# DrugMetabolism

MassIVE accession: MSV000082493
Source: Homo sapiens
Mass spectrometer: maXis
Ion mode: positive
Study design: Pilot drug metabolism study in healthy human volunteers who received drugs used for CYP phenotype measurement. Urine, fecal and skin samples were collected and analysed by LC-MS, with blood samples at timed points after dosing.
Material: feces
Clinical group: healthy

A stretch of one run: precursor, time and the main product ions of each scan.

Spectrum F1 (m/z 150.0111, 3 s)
ProductMz | Intensity (%)
77.0355 | 5
81.0261 | 10
105.0296 | 100
122.0129 | 5
126.9923 | 8

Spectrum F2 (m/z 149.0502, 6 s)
ProductMz | Intensity (%)
105.0289 | 100
106.0306 | 40
122.0122 | 34
131.9993 | 40
142.9726 | 37
146.9578 | 40

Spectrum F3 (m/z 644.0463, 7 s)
ProductMz | Intensity (%)
283.0184 | 87
341.9606 | 61
388.8976 | 61
489.7105 | 52
496.8021 | 84
565.0923 | 52
602.3016 | 90
632.3111 | 100
636.6112 | 68

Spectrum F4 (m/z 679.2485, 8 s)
ProductMz | Intensity (%)
83.0224 | 6
282.9624 | 6
337.1065 | 32
338.0966 | 5
365.0453 | 6
365.0864 | 6
365.1382 | 100
366.1378 | 14
391.0873 | 6
494.8372 | 6
549.2651 | 9
555.7379 | 7
560.8071 | 6
563.8833 | 8
567.8981 | 5
574.7445 | 10
581.8430 | 7
643.9983 | 5

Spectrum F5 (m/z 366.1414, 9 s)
ProductMz | Intensity (%)
82.9423 | 30
153.0291 | 21
233.0220 | 18
242.9900 | 16
253.9733 | 31
288.9251 | 19
289.0256 | 19
289.1857 | 27
300.8889 | 23
305.9579 | 16
307.8554 | 22
337.1590 | 31
366.1390 | 100

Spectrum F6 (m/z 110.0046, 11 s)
ProductMz | Intensity (%)
82.0077 | 53
83.0080 | 10
86.9881 | 60
95.0424 | 5
96.9827 | 14
100.0186 | 64
100.9869 | 8
104.9977 | 100
106.0008 | 5
110.0031 | 59

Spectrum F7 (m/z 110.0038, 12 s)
ProductMz | Intensity (%)
82.0087 | 56
83.0538 | 9
86.9866 | 60
87.9793 | 10
96.9815 | 28
99.9431 | 7
100.0181 | 100
101.0212 | 16
104.9978 | 65

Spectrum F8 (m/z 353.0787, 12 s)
ProductMz | Intensity (%)
116.8863 | 17
123.0684 | 7
175.0585 | 8
192.9443 | 8
200.9499 | 7
231.0559 | 8
234.9646 | 6
236.9051 | 6
246.0554 | 8
249.0672 | 6
264.0772 | 17
266.8498 | 8
272.0684 | 14
276.0564 | 7
278.9777 | 6
293.0061 | 7
326.9841 | 6
353.0783 | 100

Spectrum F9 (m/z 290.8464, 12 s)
ProductMz | Intensity (%)
122.9203 | 100
124.9202 | 11
143.0047 | 5
149.0153 | 8
155.1165 | 6
159.0177 | 9
189.0165 | 18
200.0426 | 16
206.8838 | 18
207.9980 | 5
208.8824 | 7
224.0856 | 7
249.0464 | 17
260.9924 | 8
267.0571 | 6
272.1231 | 6
285.0774 | 6
288.8846 | 7

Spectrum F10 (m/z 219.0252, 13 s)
ProductMz | Intensity (%)
97.0230 | 3
116.0683 | 1
148.0556 | 2
150.0643 | 1
160.0832 | 1
164.0276 | 2
172.0927 | 4
177.0254 | 2
188.0671 | 3
195.0183 | 2
200.0433 | 5
200.0971 | 2
201.0817 | 2
201.1112 | 2
202.1094 | 2
206.0865 | 2
209.0435 | 3
219.0257 | 100

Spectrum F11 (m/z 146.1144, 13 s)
ProductMz | Intensity (%)
83.0518 | 1
84.0385 | 7
85.0200 | 1
86.0548 | 1
86.8686 | 1
87.0396 | 3
88.0330 | 1
100.0509 | 1
101.0542 | 4
102.0503 | 4
117.0683 | 1
128.0374 | 1
128.1047 | 4
129.1014 | 1
130.0448 | 16
130.0826 | 3
133.0342 | 1
146.1142 | 100

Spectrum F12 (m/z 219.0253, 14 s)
ProductMz | Intensity (%)
110.0574 | 61
111.0363 | 14
128.0699 | 17
130.0470 | 30
131.1035 | 18
148.0395 | 15
156.0726 | 15
159.0740 | 14
172.0939 | 59
184.0927 | 18
185.0635 | 18
191.0364 | 24
195.1102 | 16
200.1238 | 30
201.0851 | 20
202.1050 | 29
209.9880 | 14
219.0268 | 100

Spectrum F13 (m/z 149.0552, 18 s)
ProductMz | Intensity (%)
84.0160 | 4
84.0395 | 6
89.0533 | 3
102.0506 | 18
104.0479 | 7
105.0264 | 5
105.9589 | 2
125.0177 | 3
125.0785 | 2
128.0206 | 2
130.0014 | 2
130.0450 | 17
130.0795 | 2
131.0486 | 3
139.0173 | 3
146.0244 | 3
147.0146 | 3
149.0560 | 100

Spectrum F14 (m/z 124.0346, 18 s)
ProductMz | Intensity (%)
84.9515 | 4
96.0375 | 3
124.0356 | 100

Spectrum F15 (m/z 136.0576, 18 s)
ProductMz | Intensity (%)
90.0353 | 4
113.9920 | 6
119.0115 | 4
126.0406 | 6
136.0586 | 100

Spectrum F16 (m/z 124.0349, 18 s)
ProductMz | Intensity (%)
80.0376 | 1
96.0401 | 1
105.9258 | 1
107.0665 | 1
117.9541 | 1
124.0348 | 100

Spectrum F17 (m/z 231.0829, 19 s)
ProductMz | Intensity (%)
124.0621 | 3
126.0932 | 4
129.0508 | 4
152.0742 | 4
155.0676 | 4
160.0181 | 6
170.9716 | 3
177.0444 | 8
184.1072 | 12
186.1113 | 3
186.1289 | 5
188.0197 | 4
195.0832 | 5
201.0378 | 5
203.0988 | 3
212.0790 | 3
213.0983 | 3
231.0844 | 100

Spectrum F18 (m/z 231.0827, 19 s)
ProductMz | Intensity (%)
114.0862 | 2
131.9416 | 2
138.0014 | 2
145.0691 | 2
172.1441 | 2
176.9903 | 2
182.0565 | 2
184.0984 | 3
185.0948 | 2
187.0977 | 2
195.1046 | 2
202.0738 | 2
204.0401 | 2
206.9796 | 2
212.0930 | 2
212.1328 | 3
219.0013 | 2
231.0837 | 100

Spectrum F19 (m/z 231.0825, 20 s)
ProductMz | Intensity (%)
114.0507 | 2
114.0833 | 2
116.0666 | 4
159.0248 | 2
162.9639 | 2
167.1309 | 2
169.0331 | 2
172.0829 | 2
176.0475 | 2
179.0768 | 2
182.0336 | 2
184.0987 | 3
185.1227 | 2
186.0486 | 2
207.0136 | 2
214.0504 | 2
214.1109 | 2
231.0830 | 100

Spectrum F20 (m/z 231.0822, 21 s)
ProductMz | Intensity (%)
84.0368 | 3
101.0764 | 3
114.0882 | 3
137.0860 | 3
149.0112 | 3
152.0648 | 3
157.0467 | 4
158.1000 | 3
172.0935 | 3
176.0687 | 3
177.9627 | 4
186.0331 | 3
204.0391 | 3
214.0656 | 3
214.1217 | 3
221.1036 | 3
224.0509 | 3
231.0824 | 100

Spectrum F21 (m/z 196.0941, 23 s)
ProductMz | Intensity (%)
83.0419 | 3
96.0383 | 13
101.0515 | 5
105.0253 | 4
148.0995 | 3
169.1365 | 4
172.0191 | 3
172.9558 | 6
173.9837 | 3
176.9767 | 4
177.0249 | 5
178.0546 | 3
182.9935 | 4
185.0840 | 4
186.9918 | 4
187.0710 | 3
191.0272 | 3
196.0946 | 100

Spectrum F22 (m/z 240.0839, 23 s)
ProductMz | Intensity (%)
84.0377 | 11
101.0495 | 12
119.0111 | 11
140.0308 | 100
141.0934 | 8
163.0751 | 7
166.0831 | 7
183.9912 | 8
185.9762 | 9
186.1278 | 10
187.9035 | 9
196.1095 | 8
216.9259 | 9
217.9893 | 13
221.0005 | 8
221.0929 | 9
230.0127 | 9
240.0861 | 64

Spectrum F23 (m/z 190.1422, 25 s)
ProductMz | Intensity (%)
100.0706 | 19
101.0752 | 5
125.0581 | 10
130.0028 | 6
136.9242 | 6
144.0625 | 9
154.1161 | 7
156.0230 | 9
159.0685 | 9
167.0498 | 6
169.0183 | 6
172.0541 | 9
172.1292 | 7
174.0638 | 11
184.0253 | 10
190.1403 | 100

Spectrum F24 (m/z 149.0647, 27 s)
ProductMz | Intensity (%)
84.0395 | 26
89.0532 | 25
102.0490 | 56
104.9094 | 23
105.0319 | 21
130.0040 | 30
130.0414 | 20
130.0721 | 30
132.0004 | 31
135.0068 | 100
138.0486 | 23
144.0128 | 31

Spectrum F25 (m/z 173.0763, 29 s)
ProductMz | Intensity (%)
90.9387 | 3
101.0526 | 6
105.9300 | 5
125.9549 | 3
128.9490 | 4
132.0022 | 4
141.9476 | 4
146.9561 | 9
148.9951 | 6
149.9565 | 4
153.9282 | 4
159.9798 | 4
173.0748 | 100

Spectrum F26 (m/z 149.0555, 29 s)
ProductMz | Intensity (%)
97.9863 | 4
98.9750 | 3
103.0307 | 5
104.0068 | 4
105.0290 | 13
127.0146 | 4
144.0125 | 5
149.0565 | 100

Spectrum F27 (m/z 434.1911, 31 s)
ProductMz | Intensity (%)
105.0285 | 3
130.0827 | 3
146.0244 | 3
169.1002 | 4
217.0446 | 3
224.0631 | 4
256.9103 | 5
259.9774 | 5
262.7553 | 3
315.1420 | 4
323.1747 | 4
327.0082 | 5
352.0475 | 4
374.1510 | 3
388.1096 | 4
390.9594 | 5
408.1175 | 5
434.1873 | 100

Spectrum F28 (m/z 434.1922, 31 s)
ProductMz | Intensity (%)
150.0858 | 5
151.0834 | 4
169.0956 | 12
178.1343 | 5
184.1463 | 4
201.0709 | 4
228.9705 | 5
245.0338 | 5
323.1407 | 4
330.0273 | 4
334.9510 | 6
342.9768 | 4
362.0475 | 4
365.1534 | 5
368.1059 | 4
375.2033 | 4
392.1742 | 7
434.1906 | 100

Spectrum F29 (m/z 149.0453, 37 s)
ProductMz | Intensity (%)
84.0401 | 60
105.0259 | 100
130.0071 | 89
132.0012 | 53

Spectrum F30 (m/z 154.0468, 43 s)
ProductMz | Intensity (%)
95.0757 | 9
103.9916 | 8
106.9853 | 11
132.0775 | 7
136.0341 | 5
154.0458 | 100

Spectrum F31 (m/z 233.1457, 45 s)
ProductMz | Intensity (%)
144.9887 | 67
149.0437 | 62
169.0203 | 60
179.0010 | 50
188.1496 | 64
192.9816 | 57
208.9787 | 67
211.9443 | 45
215.0242 | 100
220.9966 | 40
233.1484 | 88

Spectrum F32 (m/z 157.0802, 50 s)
ProductMz | Intensity (%)
90.9700 | 7
98.9727 | 10
106.9850 | 20
111.0778 | 5
123.0387 | 6
123.9783 | 8
124.9977 | 18
128.0139 | 8
133.0297 | 7
144.9639 | 10
152.9918 | 7
157.0798 | 100

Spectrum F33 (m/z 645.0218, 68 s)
ProductMz | Intensity (%)
317.1046 | 27
332.1560 | 27
337.1100 | 77
351.0004 | 33
404.9766 | 30
448.4533 | 36
448.7724 | 35
456.8654 | 39
480.8456 | 27
504.8200 | 24
506.5120 | 32
529.0475 | 38
557.2216 | 32
559.8584 | 24
584.0853 | 29
645.0247 | 100

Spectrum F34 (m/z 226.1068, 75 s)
ProductMz | Intensity (%)
83.0430 | 7
96.0776 | 13
106.0327 | 5
112.9842 | 5
117.9304 | 7
122.0202 | 7
123.0772 | 7
126.0573 | 7
167.0661 | 5
173.9385 | 10
180.9429 | 9
184.9670 | 20
208.0936 | 6
224.0129 | 9
226.1071 | 100

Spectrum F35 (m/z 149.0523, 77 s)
ProductMz | Intensity (%)
78.9919 | 22
102.0519 | 24
105.0283 | 100
106.0285 | 23
130.9974 | 22
132.0989 | 31

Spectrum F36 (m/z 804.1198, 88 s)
ProductMz | Intensity (%)
183.0974 | 100
184.1041 | 10
390.0521 | 5
498.7970 | 5
644.0056 | 21
644.0516 | 4
645.3420 | 6
653.5391 | 4
707.2626 | 4

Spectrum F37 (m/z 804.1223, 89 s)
ProductMz | Intensity (%)
183.0952 | 100
184.1038 | 13
423.0212 | 4
644.0082 | 13

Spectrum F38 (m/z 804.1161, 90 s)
ProductMz | Intensity (%)
183.0970 | 100
184.1008 | 14
337.1003 | 6
633.8495 | 6
644.0061 | 14
645.0160 | 5

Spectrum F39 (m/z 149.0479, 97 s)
ProductMz | Intensity (%)
104.0508 | 53
105.0285 | 100
106.0285 | 24
122.9983 | 35
126.0087 | 36
126.9942 | 19
130.0754 | 22
131.9971 | 25
139.0143 | 25
147.0537 | 28

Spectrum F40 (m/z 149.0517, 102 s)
ProductMz | Intensity (%)
88.9451 | 43
105.0296 | 100
122.0152 | 39
131.9989 | 44
138.9977 | 44

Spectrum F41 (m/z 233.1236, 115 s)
ProductMz | Intensity (%)
102.0490 | 73
120.0750 | 70
143.9906 | 73
145.0765 | 73
186.0662 | 64
188.0060 | 100
188.0662 | 58
196.9956 | 55
197.1165 | 70
199.0950 | 55
211.9463 | 52

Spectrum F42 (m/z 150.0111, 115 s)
ProductMz | Intensity (%)
105.0291 | 39
130.9621 | 49
132.0006 | 39
150.0117 | 100

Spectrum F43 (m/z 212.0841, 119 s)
ProductMz | Intensity (%)
91.0516 | 10
126.0620 | 20
135.0405 | 12
139.0347 | 16
149.0570 | 96
150.0609 | 17
150.9288 | 11
151.0593 | 12
154.0566 | 100
167.0697 | 24
168.9482 | 16
175.1463 | 10
177.0424 | 10
183.0854 | 10
195.1211 | 10
196.0568 | 44
197.0595 | 18
212.0839 | 88

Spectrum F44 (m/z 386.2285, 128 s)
ProductMz | Intensity (%)
146.0639 | 4
147.1067 | 5
175.0592 | 4
189.0921 | 6
211.1138 | 5
253.0849 | 5
270.0789 | 5
280.0707 | 5
315.2783 | 5
337.1742 | 5
340.2232 | 5
341.1449 | 8
342.2519 | 6
359.0168 | 5
368.0216 | 5
368.1414 | 6
376.0840 | 5
386.2267 | 100

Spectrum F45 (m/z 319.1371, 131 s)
ProductMz | Intensity (%)
107.0356 | 9
121.0722 | 9
173.1274 | 8
184.0962 | 7
200.1136 | 8
200.1385 | 7
204.0486 | 11
233.9652 | 11
237.0975 | 7
261.1390 | 10
263.0102 | 8
277.1226 | 7
279.1413 | 8
300.1514 | 19
302.0940 | 7
302.1384 | 10
317.1513 | 10
319.1331 | 100

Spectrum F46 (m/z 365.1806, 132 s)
ProductMz | Intensity (%)
83.0788 | 14
130.0784 | 20
175.1432 | 15
193.1727 | 25
203.0607 | 15
232.0565 | 15
237.0819 | 15
242.0764 | 15
263.0844 | 17
287.0028 | 23
303.0712 | 24
303.1277 | 22
335.1152 | 17
347.1133 | 15
347.1724 | 35
355.1136 | 19
360.1444 | 25
365.1837 | 100

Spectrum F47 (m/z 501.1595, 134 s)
ProductMz | Intensity (%)
86.0973 | 9
98.0555 | 10
150.8243 | 11
177.0793 | 9
205.0843 | 9
211.0744 | 11
255.0399 | 12
325.1077 | 11
336.0651 | 8
403.1921 | 10
410.2234 | 8
430.1246 | 12
439.0968 | 8
458.0842 | 10
482.3195 | 9
499.2054 | 10
499.2284 | 12
501.1594 | 100

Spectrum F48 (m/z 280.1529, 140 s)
ProductMz | Intensity (%)
136.0406 | 6
160.9843 | 7
178.0878 | 6
180.0989 | 21
208.1210 | 6
215.1437 | 6
219.0548 | 9
227.8134 | 6
236.8746 | 6
243.1553 | 6
244.1622 | 6
246.0101 | 5
262.0566 | 6
263.1186 | 7
264.0869 | 5
268.0633 | 6
273.8373 | 5
280.1570 | 100

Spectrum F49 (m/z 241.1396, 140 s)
ProductMz | Intensity (%)
123.1143 | 7
165.0844 | 5
175.1106 | 5
181.0406 | 6
191.0835 | 5
194.0721 | 4
198.9168 | 9
208.0316 | 8
214.1146 | 6
217.1533 | 5
222.0179 | 5
222.0372 | 5
223.1112 | 4
228.0426 | 4
230.0803 | 6
239.0831 | 5
241.1426 | 100

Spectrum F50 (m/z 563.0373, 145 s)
ProductMz | Intensity (%)
140.0090 | 6
142.0237 | 6
156.0019 | 6
198.1405 | 6
213.1147 | 6
219.0874 | 7
290.1413 | 7
293.0141 | 100
294.0180 | 28
295.0081 | 22
327.1176 | 6
337.1005 | 19
436.1202 | 8
484.4572 | 6
487.1086 | 7
501.0612 | 8
545.2612 | 6
560.2313 | 7

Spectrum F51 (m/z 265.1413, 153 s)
ProductMz | Intensity (%)
94.0556 | 7
107.0448 | 8
137.0547 | 7
151.0724 | 6
159.0532 | 8
192.0662 | 6
201.0347 | 7
205.0632 | 7
207.0982 | 57
212.0217 | 7
215.0666 | 6
221.0765 | 5
223.0774 | 10
233.0685 | 7
237.1035 | 7
241.0885 | 6
247.1398 | 9
265.1385 | 100

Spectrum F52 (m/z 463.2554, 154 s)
ProductMz | Intensity (%)
130.0776 | 11
206.0423 | 12
227.0698 | 12
248.1222 | 15
271.0843 | 16
281.1515 | 23
380.1901 | 14
383.1368 | 16
391.4788 | 13
401.1104 | 12
420.2127 | 18
444.1839 | 11
445.1062 | 14
446.2318 | 27
460.3123 | 12
461.1617 | 14
461.3042 | 30
463.2546 | 100

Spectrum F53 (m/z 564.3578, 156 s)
ProductMz | Intensity (%)
114.0983 | 29
133.0818 | 50
143.1196 | 23
208.0641 | 21
267.0946 | 20
323.1486 | 25
337.1048 | 48
367.1718 | 28
385.2226 | 20
503.3210 | 19
529.3316 | 20
539.2697 | 20
545.1857 | 28
547.3333 | 100
548.3285 | 28
549.2696 | 20
561.2289 | 21
564.3652 | 97

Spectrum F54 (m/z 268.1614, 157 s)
ProductMz | Intensity (%)
126.0912 | 21
146.0911 | 14
148.1112 | 16
167.1012 | 12
193.1335 | 15
195.0757 | 15
203.1431 | 20
204.0643 | 14
221.0783 | 13
222.1228 | 13
227.0995 | 23
241.0174 | 19
249.1127 | 100
250.0519 | 21
251.2010 | 14
252.0692 | 14
264.9722 | 18
268.1581 | 59

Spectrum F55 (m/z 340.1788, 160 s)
ProductMz | Intensity (%)
153.0897 | 5
163.0700 | 25
188.0519 | 6
196.0962 | 10
200.0976 | 9
201.1131 | 5
261.0586 | 6
264.1227 | 5
267.1003 | 6
274.1102 | 9
275.1016 | 5
280.0974 | 7
296.9634 | 7
298.1414 | 7
307.1849 | 6
315.6578 | 6
338.1094 | 100
340.1776 | 99

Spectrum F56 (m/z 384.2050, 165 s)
ProductMz | Intensity (%)
153.0557 | 4
168.1004 | 6
177.0927 | 4
200.1156 | 6
201.0437 | 4
216.1076 | 4
235.0705 | 4
267.1598 | 4
294.1355 | 4
323.0964 | 5
339.1770 | 4
349.2351 | 4
367.1240 | 5
369.1617 | 4
373.1987 | 6
381.6927 | 6
382.1901 | 6
384.2066 | 100

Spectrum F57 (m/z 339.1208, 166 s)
ProductMz | Intensity (%)
337.1052 | 100
339.1169 | 15

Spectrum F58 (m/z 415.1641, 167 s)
ProductMz | Intensity (%)
119.0141 | 9
120.9625 | 8
149.0578 | 13
163.0372 | 9
227.0608 | 16
237.1061 | 8
239.0936 | 8
245.0682 | 42
258.0640 | 9
263.0808 | 68
269.0825 | 8
283.1715 | 10
332.1801 | 8
341.0087 | 8
370.0800 | 8
413.1734 | 9
413.2841 | 10
415.1634 | 100

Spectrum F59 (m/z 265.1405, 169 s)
ProductMz | Intensity (%)
137.1242 | 8
160.9951 | 10
161.0970 | 7
171.0205 | 7
190.9125 | 8
209.0903 | 7
216.9621 | 6
218.0815 | 5
223.0400 | 5
239.1409 | 5
241.0918 | 6
247.0928 | 5
248.1005 | 5
249.1410 | 7
252.2170 | 9
252.9999 | 5
259.0396 | 6
265.1388 | 100

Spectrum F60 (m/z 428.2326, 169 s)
ProductMz | Intensity (%)
120.0743 | 11
152.0867 | 7
180.1010 | 23
210.1119 | 7
270.1150 | 7
283.1888 | 9
295.0988 | 6
304.1441 | 6
309.1713 | 8
319.1171 | 8
326.0949 | 8
333.1052 | 12
335.0847 | 8
340.8387 | 6
386.0403 | 8
411.1416 | 9
412.1348 | 7
428.2315 | 100

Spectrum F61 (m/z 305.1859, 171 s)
ProductMz | Intensity (%)
124.0722 | 7
138.1089 | 6
139.0896 | 6
166.0825 | 45
167.0984 | 6
168.0987 | 25
175.1195 | 7
180.0999 | 100
181.1024 | 22
193.0436 | 5
238.9008 | 8
245.1672 | 30
246.1622 | 14
272.1602 | 8
287.1766 | 5
299.1382 | 8
303.1697 | 10
305.1870 | 84

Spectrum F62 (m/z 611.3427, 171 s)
ProductMz | Intensity (%)
272.1282 | 4
337.1078 | 7
343.1627 | 5
344.1749 | 9
345.1831 | 13
443.0600 | 4
468.2450 | 4
470.2678 | 30
471.2796 | 4
486.2571 | 13
496.1060 | 4
522.2333 | 4
567.2188 | 4
596.2518 | 4
609.1287 | 4
609.2286 | 4
609.3257 | 19
611.3436 | 100

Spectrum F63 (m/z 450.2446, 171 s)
ProductMz | Intensity (%)
102.0610 | 15
133.0824 | 19
137.0526 | 12
168.1016 | 14
177.1089 | 14
188.1077 | 12
218.0900 | 9
246.1104 | 17
365.9279 | 9
371.2101 | 10
376.0903 | 10
393.1775 | 9
402.1271 | 10
429.0347 | 9
447.2332 | 20
447.7310 | 9
448.1822 | 17
450.2441 | 100

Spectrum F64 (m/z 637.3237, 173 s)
ProductMz | Intensity (%)
285.1555 | 3
301.6875 | 3
343.1651 | 15
344.1742 | 39
345.1754 | 12
374.2446 | 2
408.1120 | 2
447.1368 | 2
469.2605 | 14
470.2598 | 6
483.1695 | 3
512.2324 | 9
513.2406 | 4
527.1221 | 3
566.2703 | 3
616.2382 | 3
634.2100 | 3
637.3225 | 100

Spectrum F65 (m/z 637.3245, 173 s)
ProductMz | Intensity (%)
314.9929 | 3
325.1958 | 3
335.1982 | 3
337.0972 | 9
338.1097 | 3
343.1630 | 17
344.1766 | 26
345.1754 | 5
468.2399 | 3
469.2572 | 4
470.2704 | 4
512.2369 | 9
513.2468 | 3
593.4806 | 3
619.7239 | 4
634.2679 | 3
635.2407 | 3
637.3225 | 100

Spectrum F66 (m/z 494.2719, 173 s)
ProductMz | Intensity (%)
175.0815 | 7
182.1047 | 6
209.0716 | 6
210.1125 | 9
262.1364 | 8
277.1232 | 6
286.1882 | 7
301.1724 | 6
397.1764 | 7
412.3237 | 6
480.8420 | 8
483.1475 | 6
491.1273 | 6
491.2643 | 7
491.7596 | 7
492.2270 | 7
492.3414 | 8
494.2690 | 100

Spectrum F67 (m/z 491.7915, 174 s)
ProductMz | Intensity (%)
107.0647 | 47
186.0551 | 65
198.1273 | 53
204.1149 | 47
213.1082 | 56
237.1209 | 51
317.1161 | 49
340.0904 | 56
342.1646 | 64
348.1844 | 51
436.2139 | 58
447.1346 | 58
465.0826 | 65
471.2079 | 49
472.7303 | 58
483.2790 | 87
489.2704 | 76
490.1741 | 100

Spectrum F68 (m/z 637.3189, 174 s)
ProductMz | Intensity (%)
161.0739 | 12
170.0777 | 15
325.1982 | 24
337.1021 | 30
343.1677 | 23
344.1762 | 71
345.1818 | 100
371.2017 | 12
397.1785 | 14
445.1036 | 13
470.2563 | 87
471.2775 | 47
512.2269 | 14
514.2552 | 99
515.2587 | 37
634.2694 | 14
635.3370 | 15
637.3240 | 85

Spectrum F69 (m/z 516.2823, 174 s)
ProductMz | Intensity (%)
89.0547 | 6
95.0812 | 7
225.1157 | 6
233.0779 | 11
258.0946 | 6
305.1888 | 5
418.6701 | 6
423.1374 | 6
431.1482 | 7
432.2078 | 5
446.2231 | 5
500.1948 | 7
505.2991 | 8
505.4674 | 5
505.7948 | 7
514.1998 | 6
514.2970 | 7
516.2833 | 100

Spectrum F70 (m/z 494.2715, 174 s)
ProductMz | Intensity (%)
102.0599 | 13
133.0822 | 24
137.0249 | 13
155.0946 | 12
164.1001 | 24
177.1149 | 17
180.0980 | 20
247.0785 | 13
268.0564 | 13
268.1032 | 15
285.0674 | 12
304.0344 | 15
319.1060 | 12
371.1534 | 12
382.0834 | 12
459.1451 | 13
491.7167 | 13
494.2646 | 100

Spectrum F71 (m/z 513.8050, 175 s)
ProductMz | Intensity (%)
118.9876 | 28
165.9919 | 29
166.0887 | 46
195.0646 | 41
199.0913 | 23
211.1619 | 29
220.0397 | 25
221.0647 | 28
233.0765 | 100
276.0991 | 23
348.1535 | 25
380.0273 | 23
453.3002 | 34
481.3129 | 24
483.2718 | 24
502.8126 | 25
505.7974 | 26
512.2746 | 27

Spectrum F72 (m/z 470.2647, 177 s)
ProductMz | Intensity (%)
141.0772 | 3
233.0274 | 2
233.1369 | 2
251.0140 | 2
254.1334 | 3
261.1088 | 4
265.0172 | 2
344.1957 | 2
345.1820 | 25
346.1863 | 6
355.1577 | 2
377.2020 | 2
407.1176 | 3
429.0888 | 3
447.0984 | 3
468.2578 | 4
468.2902 | 3
470.2675 | 100

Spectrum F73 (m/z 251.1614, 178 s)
ProductMz | Intensity (%)
154.9880 | 11
179.0333 | 5
180.0646 | 6
191.0387 | 11
205.0830 | 6
217.1263 | 6
230.0812 | 9
231.0998 | 8
247.0798 | 8
251.1607 | 100

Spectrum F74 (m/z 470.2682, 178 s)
ProductMz | Intensity (%)
156.0798 | 8
233.0792 | 6
272.1442 | 9
285.1529 | 12
345.1805 | 17
348.1341 | 6
356.0398 | 6
401.2555 | 5
424.1451 | 5
447.1759 | 5
453.7226 | 5
463.2241 | 6
467.2180 | 7
467.2609 | 11
467.3093 | 5
468.2136 | 10
468.2992 | 12
470.2667 | 100
